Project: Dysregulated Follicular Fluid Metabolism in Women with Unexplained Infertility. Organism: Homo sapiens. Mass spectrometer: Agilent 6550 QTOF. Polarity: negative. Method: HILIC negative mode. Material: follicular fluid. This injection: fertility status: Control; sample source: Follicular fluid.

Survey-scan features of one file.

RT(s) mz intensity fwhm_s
308 739.0209 1.5e3 117
308 779.0215 1.5e3 155
308 785.0265 1.5e3 29
308 774.0248 1.5e3 48
308 876.0333 1.5e3 52
308 721.0184 1.5e3 54
308 852.0346 1.4e3 54
308 842.0308 1.4e3 66
308 669.0162 1.4e3 46
308 605.0059 1.4e3 68
308 864.0370 1.3e3 55
308 886.0432 1.3e3 32
308 645.0104 1.3e3 52
308 836.0326 1.3e3 71
308 926.0359 1.2e3 74
308 894.0292 1.2e3 76
308 694.0163 1.2e3 26
308 698.0243 1.2e3 43
308 615.0124 1.2e3 44
308 613.0085 1.1e3 89
308 654.0194 1.0e3 40
308 585.0094 1.0e3 33
308 692.0247 9.3e2 32
308 844.5426 8.9e2 22
310 983.0374 1.9e3 37
310 791.0267 1.7e3 91
310 795.0225 1.7e3 91
310 773.0263 1.7e3 38
310 757.0195 1.6e3 78
310 751.0197 1.6e3 127
310 781.0211 1.6e3 162
310 705.0158 1.5e3 93
310 788.0275 1.5e3 44
310 257.8137 1.4e3 38
310 737.0235 1.4e3 32
310 908.0363 1.4e3 84
310 675.0147 1.4e3 29
310 928.0332 1.3e3 63
310 221.8375 1.3e3 38
310 828.0358 1.3e3 34
